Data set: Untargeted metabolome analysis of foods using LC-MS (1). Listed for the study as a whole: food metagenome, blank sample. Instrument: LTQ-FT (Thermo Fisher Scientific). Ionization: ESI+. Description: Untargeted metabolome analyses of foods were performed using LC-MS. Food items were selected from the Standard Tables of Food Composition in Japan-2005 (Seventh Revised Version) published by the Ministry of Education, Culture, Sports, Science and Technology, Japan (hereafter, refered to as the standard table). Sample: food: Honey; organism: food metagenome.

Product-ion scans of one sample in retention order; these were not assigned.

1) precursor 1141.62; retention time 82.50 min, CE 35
strong (>30%): 1089.9781 1093.8256 1123.2061
medium (5-30%): 698.0450 827.1311 884.3009 888.6398 894.7522 907.0330 968.3237 974.4203 981.7866 1082.9280 1088.3871 1089.1455
weak (<5%): 749.2024 1094.5654

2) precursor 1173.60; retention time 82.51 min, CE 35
strong (>30%): 1021.6399 1151.8413 1155.3523
medium (5-30%): 747.6075 908.4327 1156.0823
weak (<5%): 394.3198

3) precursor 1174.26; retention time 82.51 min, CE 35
strong (>30%): 876.6694 954.3837 1022.8492 1091.4598 1126.2804 1155.4937 1156.3411
medium (5-30%): 416.2071 756.5980 809.5868 945.5399 993.8588 1024.7234 1110.7203 1159.7506
weak (<5%): 1126.9758

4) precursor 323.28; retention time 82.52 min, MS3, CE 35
strong (>30%): 247.1866 295.3593 305.2985
medium (5-30%): 134.9264 149.0538 156.9443 163.1431 169.0819 171.0685 175.1857 183.1301 187.3586 188.9529 197.0574 245.2313 277.1630 279.3788 291.3768

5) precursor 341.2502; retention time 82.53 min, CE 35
strong (>30%): 323.2374
medium (5-30%): 299.3353

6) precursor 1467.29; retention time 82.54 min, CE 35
strong (>30%): 447.4306 1032.3271

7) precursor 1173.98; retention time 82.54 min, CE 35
strong (>30%): 938.8396 1033.3851 1156.3203
medium (5-30%): 310.7863 1155.7115

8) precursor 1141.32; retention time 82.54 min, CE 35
strong (>30%): 1123.2063
weak (<5%): 996.5631

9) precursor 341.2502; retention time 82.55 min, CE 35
strong (>30%): 325.2088
medium (5-30%): 307.3510

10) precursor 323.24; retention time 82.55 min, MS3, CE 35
strong (>30%): 247.1873 305.2683
medium (5-30%): 120.9364 134.8627 149.0067 156.8250 163.1463 165.0675 166.8992 168.8293 170.9866 182.9802 197.0576 245.3183 263.1731 267.1426 281.2346 295.3423

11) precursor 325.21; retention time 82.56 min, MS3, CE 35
strong (>30%): 307.3105
medium (5-30%): 130.9877 157.1691 171.0826 185.1074 197.0809 247.2846
weak (<5%): 122.9482

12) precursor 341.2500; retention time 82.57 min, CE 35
strong (>30%): 323.2756
weak (<5%): 247.2968

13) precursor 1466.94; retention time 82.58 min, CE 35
strong (>30%): 847.8885 1137.4583 1350.3770 1409.8691 1415.0247 1453.9060
medium (5-30%): 1459.6476

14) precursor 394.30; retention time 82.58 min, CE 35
strong (>30%): 118.0116 168.8132 238.1656 297.3150 323.3181 334.2971 341.1752 343.2521 344.9429 349.3263 362.3951 363.0709
medium (5-30%): 225.1145 234.1230 252.1760 299.0229 308.3378 348.0729

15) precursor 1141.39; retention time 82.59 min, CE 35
strong (>30%): 1123.0276
medium (5-30%): 906.8188 921.1672 1123.8303
weak (<5%): 879.4883 1094.1406

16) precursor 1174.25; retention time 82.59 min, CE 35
strong (>30%): 1152.1752 1155.7482
medium (5-30%): 547.2221 636.3838 954.1136 965.3978 966.6251 980.5569 1011.2178 1022.7021 1024.2764 1029.2312 1105.7749 1107.4287 1126.3474 1127.9386 1136.3961
weak (<5%): 933.5276

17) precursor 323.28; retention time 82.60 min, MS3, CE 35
strong (>30%): 247.3200 305.1943
medium (5-30%): 116.8763 132.9614 135.2419 151.0103 157.0824 170.9539 175.0770 183.0469 187.1007 197.0893 209.3038 241.1144 245.2530 278.8309 287.4432
weak (<5%): 169.1797

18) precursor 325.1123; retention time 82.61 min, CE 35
strong (>30%): 268.1453 269.2651 288.9658
medium (5-30%): 162.8304 259.0367 270.9850 288.1248 307.1418
weak (<5%): 212.1369

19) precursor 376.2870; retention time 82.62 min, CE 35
strong (>30%): 341.2249 358.6902
medium (5-30%): 136.9012 214.1520 286.2695 306.2982 320.2523 330.8257 345.0479 348.2250 357.3159 366.6797 367.3820
weak (<5%): 121.0729 277.0755 327.3548

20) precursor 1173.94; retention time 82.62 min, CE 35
strong (>30%): 554.3629 1155.6414
medium (5-30%): 893.4702

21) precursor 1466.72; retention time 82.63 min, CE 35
strong (>30%): 713.4561 763.1692

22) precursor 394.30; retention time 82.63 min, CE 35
strong (>30%): 303.9620 341.3383 376.0535 377.2860 385.4715
medium (5-30%): 132.9723 320.1097 323.2294 335.0595 338.3267 348.1700

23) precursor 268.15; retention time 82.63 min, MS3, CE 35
strong (>30%): 212.0563
medium (5-30%): 252.2521

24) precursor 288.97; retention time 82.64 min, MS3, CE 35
strong (>30%): 152.9240 192.9455 199.0134 237.4053 241.2365 251.1334 252.9756 270.8032
medium (5-30%): 109.0571

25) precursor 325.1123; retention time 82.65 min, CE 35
strong (>30%): 268.1565 269.2584 288.7755 307.2453
medium (5-30%): 127.1479 144.9016 162.8986 252.7655 258.8002 271.0795 278.7241
weak (<5%): 223.1083 241.1708

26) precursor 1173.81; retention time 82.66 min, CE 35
strong (>30%): 1126.5959
medium (5-30%): 418.5545 722.4763 728.8964

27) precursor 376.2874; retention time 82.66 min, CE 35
strong (>30%): 341.2044 359.0617
medium (5-30%): 220.1087 299.1084 324.3283 337.3925 344.9682 357.7233 358.3524
weak (<5%): 194.9691

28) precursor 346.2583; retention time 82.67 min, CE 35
strong (>30%): 328.1134 328.9301
medium (5-30%): 139.1607 140.8603 156.8804 185.1342 193.2152 203.0758 221.1136 223.2308 235.1875 251.1493 272.2969 275.1968 279.2921 293.3111 297.0545 315.1545

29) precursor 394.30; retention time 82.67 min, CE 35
strong (>30%): 341.3047 376.1772 377.2156
medium (5-30%): 243.3030 253.2661 254.1713 271.0716 281.1082 283.3366 303.8784 323.3248 329.1806 350.4226 352.0700 358.1300 359.1532 363.8619 379.2410

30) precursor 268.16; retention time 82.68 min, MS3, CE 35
strong (>30%): 212.0495
medium (5-30%): 252.3826
